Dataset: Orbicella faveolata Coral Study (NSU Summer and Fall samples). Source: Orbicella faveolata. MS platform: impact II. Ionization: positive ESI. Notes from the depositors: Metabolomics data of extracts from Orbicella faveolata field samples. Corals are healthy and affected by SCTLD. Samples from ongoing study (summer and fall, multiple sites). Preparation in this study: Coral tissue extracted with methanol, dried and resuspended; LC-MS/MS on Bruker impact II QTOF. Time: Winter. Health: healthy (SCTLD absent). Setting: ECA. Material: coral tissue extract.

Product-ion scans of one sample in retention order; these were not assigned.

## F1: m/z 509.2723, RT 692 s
<pre>
93.070 4%
104.107 36%
132.100 7%
509.271 100%
</pre>

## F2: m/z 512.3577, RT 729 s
<pre>
104.107 100%
105.110 5%
132.102 16%
510.342 7%
512.356 50%
</pre>

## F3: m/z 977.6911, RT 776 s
<pre>
86.097 2%
104.107 88%
105.110 5%
184.073 30%
478.330 3%
482.361 100%
483.364 25%
484.366 3%
496.340 33%
497.343 8%
977.691 65%
</pre>

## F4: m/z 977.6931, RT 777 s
<pre>
86.096 2%
104.107 89%
105.110 4%
184.073 29%
478.329 3%
482.361 100%
483.364 24%
484.368 4%
496.340 31%
497.344 8%
977.692 62%
</pre>

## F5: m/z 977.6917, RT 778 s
<pre>
86.096 2%
104.107 87%
105.110 5%
184.073 28%
478.330 3%
482.360 100%
483.363 26%
484.366 3%
496.339 29%
497.343 8%
977.690 60%
</pre>

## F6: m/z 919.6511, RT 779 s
<pre>
104.107 44%
105.110 2%
184.073 3%
482.359 100%
483.363 23%
484.367 3%
</pre>

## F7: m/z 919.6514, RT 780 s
<pre>
104.107 42%
105.110 2%
184.073 3%
482.359 100%
483.362 24%
484.366 3%
</pre>

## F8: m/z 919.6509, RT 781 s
<pre>
104.107 41%
184.073 3%
482.359 100%
483.363 24%
484.366 3%
</pre>

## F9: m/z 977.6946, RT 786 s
<pre>
86.096 3%
104.107 96%
105.110 6%
116.107 6%
184.073 28%
445.268 3%
482.361 100%
483.364 24%
484.367 3%
494.361 5%
496.340 24%
497.345 6%
504.342 2%
975.707 9%
977.690 58%
</pre>

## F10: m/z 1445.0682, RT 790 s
<pre>
104.107 10%
482.361 100%
483.364 22%
484.367 4%
496.376 2%
585.459 3%
963.712 58%
964.716 30%
965.720 9%
1445.066 48%
</pre>

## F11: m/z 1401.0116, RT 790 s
<pre>
104.107 10%
482.361 88%
483.365 23%
484.368 3%
963.713 100%
964.717 53%
965.718 14%
966.721 2%
</pre>

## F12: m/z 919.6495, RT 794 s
<pre>
104.107 41%
105.110 2%
184.073 4%
482.360 100%
483.363 24%
484.367 3%
</pre>

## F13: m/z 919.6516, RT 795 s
<pre>
104.107 40%
184.073 3%
482.360 100%
483.364 23%
484.366 3%
</pre>

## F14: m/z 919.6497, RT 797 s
<pre>
104.107 43%
105.110 2%
184.073 3%
482.359 100%
483.362 25%
484.366 3%
</pre>

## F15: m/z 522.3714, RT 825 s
<pre>
86.096 7%
88.040 2%
98.984 2%
104.107 2%
106.050 2%
125.000 7%
144.102 4%
184.073 100%
236.149 80%
237.152 2%
341.305 9%
421.271 2%
506.383 3%
</pre>

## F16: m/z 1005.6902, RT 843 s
<pre>
104.107 26%
184.073 38%
341.305 4%
482.324 3%
482.358 3%
506.361 3%
524.370 100%
525.374 27%
526.377 4%
</pre>

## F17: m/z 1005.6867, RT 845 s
<pre>
104.107 28%
184.073 37%
341.305 2%
482.324 2%
482.361 3%
506.361 3%
524.371 100%
525.374 29%
526.377 5%
</pre>

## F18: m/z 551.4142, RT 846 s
<pre>
144.102 5%
162.112 2%
184.073 9%
236.149 100%
237.153 10%
367.319 3%
551.412 19%
</pre>

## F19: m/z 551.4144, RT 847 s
<pre>
86.096 2%
88.039 2%
144.102 6%
184.073 13%
236.149 100%
237.153 12%
367.320 4%
532.401 3%
551.412 22%
</pre>

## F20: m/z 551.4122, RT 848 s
<pre>
86.097 2%
104.106 3%
144.102 4%
184.073 17%
236.149 100%
237.152 11%
367.320 3%
532.401 2%
551.412 21%
</pre>

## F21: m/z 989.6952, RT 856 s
<pre>
104.107 29%
184.073 41%
185.077 2%
506.360 3%
524.371 100%
525.375 27%
526.378 3%
</pre>

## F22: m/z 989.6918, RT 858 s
<pre>
104.107 28%
184.073 37%
506.361 3%
524.370 100%
525.374 27%
526.377 4%
</pre>

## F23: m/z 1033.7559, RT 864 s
<pre>
86.097 3%
104.107 100%
105.110 6%
184.074 33%
510.392 91%
511.396 24%
512.398 4%
524.371 34%
525.375 9%
1033.753 90%
</pre>

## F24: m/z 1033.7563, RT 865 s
<pre>
86.096 2%
104.107 100%
105.110 5%
184.074 31%
506.362 3%
510.392 86%
511.396 23%
512.395 3%
524.372 30%
525.375 6%
1033.753 84%
</pre>

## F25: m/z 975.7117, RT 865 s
<pre>
104.107 43%
105.110 3%
184.073 4%
510.392 100%
511.394 27%
512.398 4%
</pre>

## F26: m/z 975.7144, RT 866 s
<pre>
104.107 44%
105.111 2%
184.074 3%
510.391 100%
511.394 27%
512.397 4%
</pre>

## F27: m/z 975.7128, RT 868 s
<pre>
104.107 40%
105.110 2%
184.073 3%
510.390 100%
511.394 28%
512.397 4%
</pre>

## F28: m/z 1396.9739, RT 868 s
<pre>
448.319 3%
466.328 100%
467.332 23%
468.340 6%
931.648 30%
932.652 13%
933.656 5%
1396.971 11%
</pre>

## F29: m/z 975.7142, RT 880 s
<pre>
104.107 44%
105.110 2%
184.073 3%
508.375 2%
510.391 100%
511.394 27%
512.399 3%
</pre>

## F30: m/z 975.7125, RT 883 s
<pre>
104.107 42%
105.111 2%
184.073 3%
510.390 100%
511.395 28%
512.398 3%
</pre>

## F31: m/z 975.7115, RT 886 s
<pre>
104.107 43%
105.110 2%
184.073 4%
510.390 100%
511.394 25%
512.396 5%
</pre>

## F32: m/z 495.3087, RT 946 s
<pre>
104.107 5%
184.073 16%
322.346 10%
369.239 19%
495.306 100%
</pre>

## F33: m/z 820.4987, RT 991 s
<pre>
86.096 6%
111.044 2%
125.000 3%
137.059 16%
146.982 4%
184.073 100%
185.077 4%
203.180 3%
231.174 6%
249.185 10%
277.180 48%
278.183 8%
341.305 6%
351.217 3%
364.211 3%
617.477 6%
618.481 3%
635.486 4%
802.482 8%
803.488 3%
818.599 9%
820.494 20%
</pre>

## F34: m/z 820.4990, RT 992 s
<pre>
86.097 4%
111.044 2%
125.000 2%
137.060 14%
146.982 4%
184.073 100%
185.076 3%
203.179 3%
231.175 6%
249.185 10%
277.179 45%
278.183 7%
341.306 6%
351.216 3%
364.212 2%
617.476 7%
618.480 2%
635.485 5%
802.482 7%
803.486 3%
818.598 7%
820.494 20%
</pre>

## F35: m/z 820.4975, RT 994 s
<pre>
86.097 4%
111.044 3%
125.000 3%
137.059 12%
146.982 4%
184.073 100%
185.077 4%
203.180 3%
231.175 6%
249.185 10%
277.180 46%
278.184 8%
341.305 6%
351.217 3%
364.213 2%
617.478 6%
618.480 3%
635.486 4%
802.485 7%
803.487 3%
818.599 7%
820.495 20%
</pre>

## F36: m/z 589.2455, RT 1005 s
<pre>
471.217 3%
472.224 3%
473.229 1%
485.234 11%
486.238 3%
529.224 16%
530.229 13%
531.232 3%
589.243 100%
</pre>

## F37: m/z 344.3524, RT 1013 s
<pre>
74.060 26%
344.352 100%
</pre>

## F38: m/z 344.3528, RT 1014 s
<pre>
74.060 21%
344.352 100%
</pre>

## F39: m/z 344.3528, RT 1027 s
<pre>
74.060 20%
344.352 100%
</pre>

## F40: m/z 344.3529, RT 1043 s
<pre>
74.060 25%
344.353 100%
</pre>

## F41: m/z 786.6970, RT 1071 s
<pre>
74.060 11%
184.074 40%
344.352 100%
345.355 19%
346.360 2%
</pre>

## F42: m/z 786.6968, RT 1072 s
<pre>
74.060 13%
86.097 2%
184.073 39%
344.352 100%
345.356 21%
346.359 2%
</pre>

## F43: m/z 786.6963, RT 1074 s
<pre>
74.060 13%
184.073 44%
344.352 100%
345.355 22%
</pre>

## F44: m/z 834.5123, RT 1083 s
<pre>
111.044 3%
137.060 22%
184.073 46%
203.180 5%
231.175 10%
249.185 18%
250.189 3%
277.180 100%
278.184 14%
295.190 2%
341.305 5%
351.217 3%
364.213 5%
617.477 11%
618.480 5%
649.503 10%
650.504 5%
802.487 12%
803.489 4%
832.580 2%
834.510 44%
</pre>

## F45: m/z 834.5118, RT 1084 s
<pre>
95.086 2%
111.044 4%
137.060 23%
184.073 45%
203.180 4%
231.174 9%
249.185 22%
250.188 3%
277.180 100%
278.183 15%
295.190 3%
341.305 6%
351.216 3%
364.212 6%
617.477 14%
618.479 6%
649.502 13%
650.504 4%
802.485 10%
803.487 4%
832.575 2%
834.511 43%
</pre>

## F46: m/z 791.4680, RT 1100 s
<pre>
86.096 4%
125.000 3%
184.073 100%
185.077 3%
515.262 2%
517.277 2%
788.612 3%
789.618 3%
791.468 16%
</pre>

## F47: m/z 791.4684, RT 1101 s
<pre>
86.096 4%
125.000 3%
184.073 100%
185.077 3%
788.613 3%
789.617 3%
791.469 12%
</pre>

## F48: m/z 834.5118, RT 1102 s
<pre>
86.096 3%
104.107 4%
125.000 4%
137.059 14%
184.073 100%
185.077 3%
196.073 3%
203.180 2%
231.176 6%
249.185 12%
277.180 64%
278.184 11%
341.306 3%
344.352 6%
364.211 3%
617.479 6%
649.500 8%
802.484 7%
834.511 29%
</pre>

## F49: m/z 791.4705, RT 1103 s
<pre>
86.096 3%
125.000 4%
184.073 100%
185.076 3%
788.613 3%
789.614 3%
791.467 11%
</pre>

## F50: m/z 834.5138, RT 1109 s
<pre>
86.097 3%
104.107 6%
137.060 13%
184.073 100%
185.077 6%
196.074 2%
231.175 6%
249.184 10%
277.180 49%
278.183 8%
341.308 4%
344.352 3%
617.476 6%
649.502 6%
802.483 6%
834.513 24%
</pre>

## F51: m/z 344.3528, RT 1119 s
<pre>
74.060 27%
344.352 100%
</pre>

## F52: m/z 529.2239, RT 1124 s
<pre>
103.039 12%
157.050 4%
389.269 34%
390.273 8%
456.230 24%
457.235 9%
529.223 100%
</pre>

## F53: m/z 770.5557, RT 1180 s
<pre>
86.096 5%
104.107 35%
125.000 2%
132.102 12%
184.073 100%
185.077 5%
768.586 11%
770.554 32%
</pre>

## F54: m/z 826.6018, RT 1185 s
<pre>
86.097 4%
104.107 24%
125.000 3%
132.102 8%
184.073 100%
185.077 9%
823.580 3%
823.638 6%
824.580 3%
824.648 12%
826.600 37%
</pre>

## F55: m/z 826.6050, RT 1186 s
<pre>
86.097 4%
104.107 29%
105.110 2%
125.000 3%
132.101 10%
184.073 100%
185.076 10%
823.578 2%
823.637 6%
824.581 3%
824.647 10%
826.600 43%
</pre>

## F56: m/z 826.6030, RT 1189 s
<pre>
86.096 4%
104.107 31%
105.109 2%
124.999 3%
132.102 9%
184.073 100%
185.076 10%
186.078 2%
823.579 4%
823.638 6%
824.581 3%
824.649 10%
826.602 42%
</pre>

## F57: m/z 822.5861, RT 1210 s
<pre>
86.096 4%
104.107 96%
105.110 4%
132.102 29%
133.105 2%
178.107 6%
184.073 38%
494.349 2%
820.572 14%
822.587 100%
</pre>

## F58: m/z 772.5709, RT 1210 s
<pre>
86.096 4%
104.107 100%
105.110 4%
132.102 33%
133.104 3%
178.107 8%
184.074 53%
185.077 4%
493.277 8%
521.309 5%
770.555 13%
772.572 84%
</pre>

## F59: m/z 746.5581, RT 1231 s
<pre>
86.096 4%
104.107 34%
125.000 3%
132.101 9%
184.073 100%
185.076 5%
746.554 32%
</pre>

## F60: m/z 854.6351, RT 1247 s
<pre>
104.107 61%
132.102 23%
184.073 5%
854.634 100%
</pre>

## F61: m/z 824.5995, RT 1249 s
<pre>
86.096 4%
104.107 100%
105.110 6%
132.102 34%
133.104 2%
178.107 6%
184.073 36%
185.077 2%
822.588 41%
824.602 83%
</pre>

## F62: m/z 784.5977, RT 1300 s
<pre>
86.096 3%
184.074 100%
185.076 5%
236.150 12%
498.378 6%
522.381 6%
766.574 7%
784.605 47%
</pre>

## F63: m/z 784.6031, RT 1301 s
<pre>
184.074 100%
185.078 5%
236.149 11%
498.378 11%
522.379 9%
766.574 6%
784.604 54%
</pre>
